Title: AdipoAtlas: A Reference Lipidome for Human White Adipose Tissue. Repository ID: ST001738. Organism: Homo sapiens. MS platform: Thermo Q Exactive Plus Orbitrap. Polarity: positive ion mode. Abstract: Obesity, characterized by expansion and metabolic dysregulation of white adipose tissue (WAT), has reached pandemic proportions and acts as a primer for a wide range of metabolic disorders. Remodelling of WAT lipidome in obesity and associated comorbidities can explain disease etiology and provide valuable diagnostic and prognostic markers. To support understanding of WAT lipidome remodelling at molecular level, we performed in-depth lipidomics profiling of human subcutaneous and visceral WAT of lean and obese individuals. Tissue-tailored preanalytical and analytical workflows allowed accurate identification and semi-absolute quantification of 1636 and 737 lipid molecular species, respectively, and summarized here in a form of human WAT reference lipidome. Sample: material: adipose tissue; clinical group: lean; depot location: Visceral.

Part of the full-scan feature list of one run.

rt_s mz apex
624 694.422 2.6e6
624 200.997 2.0e6
624 650.898 1.1e6
624 638.906 3.8e5
624 680.370 2.3e5
627 529.808 3.8e5
628 165.051 2.8e6
628 200.997 2.1e6
629 159.970 1.3e6
631 194.118 3.7e5
634 483.635 1.4e6
634 503.294 5.0e5
636 660.417 4.5e5
637 212.074 1.5e6
639 454.284 4.0e5
640 660.919 3.2e5
640 673.412 4.7e5
641 622.365 1.1e6
641 171.149 5.0e5
645 362.210 1.0e6
645 716.937 1.1e6
645 353.697 3.0e5
646 672.409 1.6e6
646 454.619 2.3e5
646 706.386 2.3e5
646 200.997 2.0e6
646 503.796 2.8e5
647 165.051 2.7e6
647 716.435 1.7e6
647 483.970 9.9e5
650 180.979 7.5e5
650 158.154 6.1e5
650 200.997 2.0e6
650 199.039 1.0e6
650 717.438 5.0e5
650 484.304 4.7e5
650 551.821 3.8e5
651 218.139 2.0e6
651 221.158 3.4e5
652 200.997 2.0e6
653 210.059 8.4e5
654 171.149 5.2e5
656 200.997 1.9e6
656 682.430 4.1e5
657 214.095 5.2e5
657 682.932 3.0e5
657 258.170 2.9e5
659 165.051 2.5e6
661 233.915 6.1e5
661 468.960 5.8e5
662 158.973 8.6e5
662 694.924 8.0e5
664 342.213 8.9e5
664 666.391 3.8e5
664 200.997 2.0e6
664 694.422 1.2e6
665 333.699 3.4e5
666 469.294 4.3e5
666 695.425 3.8e5
667 738.448 1.0e6
667 498.979 5.4e5
668 171.149 5.2e5
668 384.223 1.1e6
669 498.310 1.5e6
669 704.443 3.9e5
669 229.155 3.7e5
670 159.970 1.2e6
671 212.074 1.6e6
671 393.228 3.6e5
673 704.945 3.0e5
673 573.834 3.5e5
675 513.655 4.5e5
678 171.149 5.1e5
680 200.997 2.3e6
680 199.039 9.7e5
680 167.049 4.7e5
680 297.991 3.3e5
680 200.023 2.3e5
681 182.032 3.7e5
681 194.118 1.8e6
681 207.142 6.4e5
682 525.307 5.6e5
683 547.822 2.4e5
683 527.662 7.4e5
684 525.809 2.7e5
684 483.635 8.0e5
685 200.997 2.1e6
685 211.013 1.1e6
685 527.996 5.6e5
685 547.320 4.5e5
686 513.321 8.8e5
686 716.435 8.2e5
686 180.979 7.2e5
686 782.475 2.5e5
687 364.226 1.0e6
687 483.970 5.4e5
688 512.986 1.3e6
688 760.462 5.3e5
688 726.455 3.2e5
688 484.304 2.7e5
